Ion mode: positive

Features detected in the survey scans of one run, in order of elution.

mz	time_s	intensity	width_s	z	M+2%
335.276	768	3.4e1	10	-	-
190.977	768	4.2e1	6	-	-
454.363	769	4.4e1	10	-	-
484.382	770	5.3e1	3	-	-
396.344	776	4.4e1	3	-	-
556.439	777	4.8e1	4	-	-
468.380	779	5.2e1	23	-	-
190.978	779	4.8e1	20	-	-
396.338	780	4.9e1	6	-	-
182.954	782	8.4e1	13	-	-
484.377	782	5.6e1	10	1	-
141.921	783	6.9e1	93	-	-
130.007	783	3.4e1	6	-	-
186.968	783	7.0e1	5	-	-
180.951	784	5.4e1	31	-	-
228.228	785	4.6e1	21	-	-
440.354	786	4.5e1	6	-	-
101.069	786	4.8e1	26	-	-
125.959	787	3.8e1	3	-	-
335.269	787	3.6e1	5	-	-
190.981	787	4.3e1	4	-	-
101.071	787	3.6e1	6	-	-
556.425	788	3.7e1	7	-	-
140.994	788	4.3e1	22	-	-
112.517	789	3.7e1	12	-	-
130.006	789	3.7e1	7	-	-
572.433	789	3.4e1	4	-	-
335.275	789	3.4e1	6	-	-
141.980	790	4.3e1	11	-	-
454.369	790	3.8e1	28	-	-
184.983	790	8.6e1	59	-	-
228.233	791	3.7e1	8	-	-
410.351	791	4.9e1	9	-	-
408.352	791	3.7e1	18	-	-
153.949	792	9.0e1	21	-	-
186.979	792	4.2e1	5	-	-
110.017	792	3.7e1	68	-	-
468.370	793	3.7e1	6	-	-
396.338	793	4.4e1	3	-	-
143.919	793	3.4e1	11	-	-
570.453	794	4.1e1	10	-	-
141.981	794	3.9e1	4	-	-
182.955	796	1.0e2	13	-	-
121.958	796	5.8e1	123	-	-
174.958	796	3.9e1	5	-	-
484.383	797	6.9e1	11	-	-
141.958	797	4.1e1	19	-	-
143.959	797	5.4e1	42	-	-
526.421	797	3.9e1	8	1	-
556.435	797	3.6e1	20	-	-
335.280	797	3.5e1	6	-	-
422.367	798	3.9e1	8	-	-
102.506	799	1.4e2	278	-	-
180.948	799	4.9e1	4	-	-
158.003	800	5.1e1	4	-	-
424.367	800	4.2e1	4	-	-
186.972	801	5.3e1	4	-	-
440.349	801	4.7e1	3	-	-
570.444	801	4.2e1	6	-	-
143.922	802	4.3e1	10	-	-
498.396	802	3.4e1	12	1	-
422.364	802	3.8e1	7	-	-
484.374	803	6.1e1	6	-	-
158.963	804	4.6e1	31	-	-
130.960	805	3.8e1	60	-	-
171.982	805	3.5e1	14	-	-
141.982	805	5.4e1	10	-	-
223.985	805	3.9e1	9	-	-
158.001	806	4.8e1	23	-	-
614.483	807	5.0e1	4	-	-
190.979	807	4.5e1	14	-	-
436.381	807	3.3e1	10	-	-
171.982	808	3.4e1	4	-	-
422.373	808	3.5e1	4	-	-
790.595	809	4.3e1	5	-	-
438.375	810	3.6e1	6	-	-
658.510	810	4.4e1	16	-	-
468.372	810	3.5e1	6	-	-
572.431	810	3.3e1	7	-	-
440.355	811	6.0e1	23	-	-
190.976	812	4.4e1	6	-	-
186.977	812	5.8e1	5	-	-
165.987	812	3.5e1	13	-	-
223.986	813	4.5e1	12	-	-
410.358	813	6.1e1	10	-	-
526.423	814	5.0e1	6	-	-
512.403	814	4.8e1	23	-	-
123.956	814	3.6e1	34	-	-
438.392	815	3.8e1	4	-	-
422.369	815	4.1e1	10	-	-
512.395	816	3.7e1	3	-	-
482.393	816	4.9e1	5	-	-
484.381	817	7.2e1	14	-	-
410.353	817	6.4e1	5	-	-
190.978	817	5.5e1	15	-	-
746.553	817	5.3e1	7	-	-
834.605	817	3.6e1	13	-	-
790.586	817	4.4e1	8	1	-
436.387	817	4.2e1	8	-	-
174.956	817	3.5e1	4	-	-
139.924	818	6.4e1	38	-	-
658.500	818	5.7e1	8	-	-
115.964	818	5.2e1	32	-	-
335.276	818	3.8e1	5	-	-
600.463	818	3.4e1	11	-	-
184.943	818	3.3e1	15	-	-
223.984	819	4.8e1	5	-	-
498.391	819	3.9e1	6	-	-
438.379	821	5.7e1	5	-	-
174.960	821	3.9e1	7	-	-
329.157	821	3.7e1	4	-	-
526.428	821	5.1e1	6	-	-
454.372	821	4.5e1	5	-	-
180.950	822	5.4e1	9	-	-
143.920	822	4.8e1	25	-	-
335.272	822	3.4e1	7	-	-
140.994	823	4.5e1	32	-	-
165.987	823	4.0e1	16	-	-
468.388	824	4.9e1	6	-	-
366.316	824	3.5e1	7	-	-
436.386	824	4.3e1	4	-	-
410.354	825	5.8e1	7	-	-
440.350	825	5.6e1	4	-	-
174.956	825	3.8e1	3	-	-
512.407	825	4.7e1	13	-	-
615.479	826	4.0e1	6	-	-
438.386	827	7.2e1	5	-	-
139.925	827	6.0e1	9	-	-
747.552	827	4.1e1	3	-	-
528.406	827	6.0e1	40	-	-
496.411	828	3.8e1	10	-	-
141.983	829	5.7e1	21	-	-
186.979	829	5.1e1	12	-	-
180.949	829	4.9e1	4	-	-
526.422	829	6.5e1	8	-	-
659.506	830	4.2e1	11	-	-
834.610	830	5.4e1	16	-	-
180.954	831	6.2e1	10	-	-
482.406	831	5.5e1	6	-	-
556.434	831	4.2e1	17	-	-
450.400	831	3.9e1	9	-	-
436.383	831	5.2e1	15	-	-
174.959	831	3.8e1	11	-	-
878.631	831	3.4e1	22	-	-
572.436	832	4.1e1	15	1	-
571.461	832	3.5e1	5	-	-
570.451	832	8.5e1	12	-	-
498.397	833	4.1e1	10	-	-
410.357	833	6.2e1	7	-	-
790.581	834	7.5e1	30	-	-
659.509	834	5.6e1	31	-	-
182.956	834	1.1e2	44	-	-
614.476	834	1.1e2	14	-	-
424.371	834	6.9e1	27	-	-
335.275	834	4.0e1	9	-	-
394.346	834	3.8e1	13	-	-
171.983	834	3.8e1	14	-	-
572.449	835	4.4e1	4	-	-
186.975	836	7.4e1	9	-	-
440.354	836	6.8e1	12	-	-
190.980	836	4.7e1	15	-	-
422.363	836	4.1e1	15	-	-
466.417	836	3.3e1	4	-	-
614.483	837	1.1e2	4	-	-
104.504	837	6.9e1	235	-	-
747.565	837	4.3e1	9	-	-
791.580	837	3.3e1	9	-	-
153.949	837	8.4e1	56	-	-
528.404	837	6.1e1	7	-	-
280.259	838	6.4e1	21	1	-
452.397	838	6.1e1	9	-	-
527.428	838	4.4e1	12	-	-
702.530	838	1.2e2	41	1	-
746.557	838	8.7e1	30	-	-
482.407	838	7.0e1	4	-	-
614.473	839	1.0e2	2	1	-
834.611	839	4.6e1	15	-	-
572.429	839	4.5e1	5	-	-
454.372	840	5.2e1	11	-	-
512.404	840	4.7e1	11	-	-
496.413	840	3.9e1	9	-	-
464.409	840	3.7e1	11	-	-
540.438	840	4.1e1	13	1	-
443.328	841	3.7e1	3	-	-
462.396	841	3.7e1	5	-	-
105.962	841	3.3e1	7	-	-
180.951	841	5.7e1	11	-	-
366.319	841	4.2e1	18	-	-
658.505	842	1.3e2	27	-	-
450.399	842	4.5e1	3	-	-
498.390	842	4.2e1	8	-	-
436.389	843	5.1e1	2	-	-
102.127	843	4.5e1	36	-	-
422.371	843	4.1e1	4	-	-
335.273	844	4.2e1	6	-	-
421.348	844	4.1e1	9	-	-
223.987	844	5.9e1	21	-	-
174.958	844	4.9e1	16	-	-
140.995	845	5.9e1	22	-	-
466.417	845	3.9e1	6	-	-
143.923	845	3.7e1	4	-	-
149.020	845	3.5e1	9	-	-
615.483	845	5.7e1	15	-	-
423.349	845	4.1e1	4	-	-
440.354	846	6.4e1	3	-	-
450.405	846	5.9e1	6	-	-
747.563	846	4.5e1	11	-	-
487.361	846	4.2e1	8	-	-
572.448	846	5.4e1	10	-	-
340.356	846	3.8e1	17	-	-
151.950	847	1.1e2	240	-	-
571.458	847	5.5e1	14	-	-
465.383	847	4.3e1	4	-	-
422.363	847	4.2e1	4	-	-
145.954	847	3.9e1	26	-	-
412.390	847	3.7e1	5	-	-
531.379	847	3.4e1	5	-	-
401.283	847	3.4e1	9	-	-
454.373	848	5.1e1	7	-	-
377.320	848	3.4e1	12	-	-
182.956	848	9.9e1	6	-	-
141.922	848	7.6e1	46	-	-
143.959	848	7.2e1	50	-	-
703.529	848	4.8e1	4	-	-
448.383	848	3.7e1	26	-	-
628.494	848	3.6e1	7	-	-
380.322	848	3.5e1	4	-	-
436.390	849	5.5e1	6	-	-
790.577	850	5.8e1	17	1	-
443.332	850	3.9e1	8	-	-
570.453	850	1.3e2	51	-	-
141.983	850	6.5e1	28	-	-
408.358	850	5.5e1	17	-	-
149.023	850	3.6e1	13	-	-
658.506	851	1.2e2	47	-	-
143.961	851	8.0e1	4	-	-
141.980	851	6.4e1	6	-	-
440.415	851	3.8e1	5	-	-
614.480	852	1.4e2	72	-	-
746.550	852	7.8e1	3	-	-
485.387	852	3.4e1	3	-	-
465.395	852	4.2e1	3	-	-
356.383	853	5.3e1	7	-	-
498.394	853	4.0e1	11	-	-
401.278	853	3.5e1	10	-	-
243.881	854	5.0e1	21	-	-
436.383	854	4.5e1	3	-	-
529.425	854	4.1e1	4	-	-
190.977	854	4.7e1	19	-	-
678.251	854	4.4e1	11	1	-
366.314	854	3.8e1	4	-	-
410.349	855	5.5e1	3	-	-
396.334	855	4.8e1	11	-	-
661.222	855	8.9e1	14	1	-
443.326	855	4.9e1	3	-	-
171.986	855	3.4e1	12	-	-
438.389	856	1.1e2	24	-	-
572.437	856	5.6e1	19	-	-
476.424	856	4.1e1	5	-	-
678.242	856	3.5e1	9	-	-
462.400	856	5.0e1	26	-	-
526.425	857	1.3e2	46	-	-
512.406	857	4.7e1	5	-	-
616.471	857	3.7e1	14	-	-
438.383	857	9.6e1	4	-	-
464.413	857	6.8e1	20	-	-
440.421	857	4.9e1	5	-	-
153.949	858	8.3e1	42	-	-
186.979	858	8.0e1	21	-	-
571.454	858	4.8e1	3	-	-
556.441	858	3.8e1	10	-	-
103.505	858	8.4e1	233	-	-
496.410	860	4.8e1	6	-	-
377.323	861	4.1e1	3	-	-
180.950	861	5.6e1	10	-	-
396.334	861	3.9e1	4	-	-
570.449	862	1.2e2	8	1	-
410.347	862	6.3e1	6	-	-
487.361	862	4.8e1	6	-	-
436.384	862	4.5e1	6	-	-
661.216	862	3.6e1	8	-	-
379.301	862	3.5e1	23	-	-
139.923	862	7.8e1	46	-	-
615.483	862	4.8e1	25	-	-
702.524	863	7.9e1	7	-	-
143.961	863	6.8e1	8	-	-
478.432	863	5.0e1	20	-	-
475.403	863	4.7e1	6	-	-
480.448	863	3.6e1	5	-	-
746.554	864	5.9e1	39	-	-
190.980	864	5.5e1	11	-	-
452.402	865	9.6e1	22	-	-
466.430	865	7.4e1	7	-	-
408.360	865	5.9e1	16	-	-
380.325	865	3.5e1	15	-	-
476.421	866	5.5e1	6	-	-
115.965	866	4.7e1	8	-	-
475.398	866	3.6e1	6	-	-
531.390	866	3.5e1	4	-	-
528.410	866	8.8e1	26	-	-
512.403	866	4.2e1	4	-	-
452.405	867	1.1e2	15	-	-
102.126	867	4.6e1	9	-	-
174.960	867	4.2e1	17	-	-
616.447	867	3.7e1	6	-	-
438.383	867	9.3e1	8	-	-
464.418	867	6.9e1	10	-	-
450.400	868	6.3e1	4	-	-
436.386	868	4.2e1	18	-	-
548.510	868	3.5e1	11	-	-
396.330	868	4.9e1	8	-	-
445.319	868	4.6e1	9	-	-
143.919	868	4.3e1	43	-	-
144.983	868	3.4e1	7	-	-
527.427	869	5.3e1	19	-	-
790.579	869	4.6e1	10	-	-
223.984	869	6.3e1	5	-	-
171.982	869	4.0e1	19	-	-
482.402	870	1.0e2	15	-	-
377.325	870	3.6e1	6	-	-
498.396	870	6.0e1	15	-	-
490.427	870	5.6e1	5	-	-
512.413	870	5.2e1	8	-	-
335.269	870	4.8e1	19	-	-
475.406	870	4.3e1	5	-	-
174.956	870	4.3e1	14	-	-
180.953	871	5.9e1	37	-	-
149.022	871	4.5e1	21	-	-
528.415	871	9.0e1	4	-	-
702.530	871	6.7e1	18	-	-
427.382	871	5.3e1	11	-	-
440.358	872	8.3e1	4	-	-
466.424	872	7.7e1	16	-	-
401.282	872	4.1e1	12	-	-
284.906	872	4.1e1	9	-	-
572.446	872	5.7e1	7	-	-
529.430	872	5.5e1	8	-	-
454.367	872	4.8e1	8	-	-
394.347	872	4.4e1	11	-	-
377.319	872	4.1e1	20	-	-
659.507	873	4.3e1	10	-	-
445.325	873	4.1e1	4	-	-
672.503	873	3.4e1	4	-	-
465.397	873	5.7e1	10	-	-
479.431	873	4.7e1	7	-	-
556.447	873	4.5e1	4	-	-
426.403	873	4.4e1	13	-	-
672.526	873	3.9e1	12	-	-
703.536	873	3.7e1	10	-	-
542.430	874	5.2e1	9	-	-
453.410	874	4.6e1	5	-	-
487.378	874	3.7e1	4	-	-
488.391	874	5.0e1	4	-	-
426.399	874	4.3e1	4	-	-
451.391	874	3.8e1	6	-	-
481.442	874	3.3e1	2	-	-
424.371	875	6.4e1	6	-	-
494.465	875	4.8e1	3	-	-
504.450	875	4.3e1	12	-	-
475.395	875	4.2e1	3	-	-
448.385	875	3.4e1	14	-	-
452.410	875	1.1e2	6	-	-
410.351	875	7.7e1	19	-	-
600.462	876	4.0e1	10	-	-
190.979	876	3.9e1	7	-	-
572.438	876	7.1e1	6	-	-
139.925	876	6.7e1	15	-	-
556.434	876	4.7e1	21	-	-
366.315	876	4.4e1	19	-	-
674.459	876	4.4e1	11	-	-
422.361	876	4.3e1	6	-	-
394.338	876	3.5e1	8	-	-
438.389	877	9.6e1	15	-	-
467.425	877	3.9e1	4	-	-
367.187	877	3.8e1	5	-	-
492.446	877	6.1e1	13	-	-
223.987	877	6.0e1	22	-	-
490.435	877	5.5e1	17	-	-
528.417	878	8.5e1	4	-	-
493.443	878	4.2e1	4	-	-
422.368	878	4.1e1	3	-	-
522.475	878	3.8e1	5	-	-
530.453	879	4.7e1	13	-	-
485.376	879	4.5e1	18	-	-
637.301	879	9.3e1	5	-	-
474.395	879	3.9e1	12	-	-
419.334	879	3.8e1	7	-	-
476.415	880	7.9e1	17	-	-
424.366	880	7.0e1	20	-	-
516.438	880	3.5e1	6	-	-
452.404	880	1.2e2	4	-	-
335.272	880	5.2e1	9	-	-
186.980	881	6.7e1	5	1	-
498.399	881	6.6e1	9	-	-
468.456	881	6.6e1	5	-	-
465.404	881	6.2e1	9	-	-
542.437	881	5.0e1	4	-	-
586.466	881	3.9e1	5	-	-
223.983	881	5.6e1	3	-	-
421.345	881	4.9e1	34	-	-
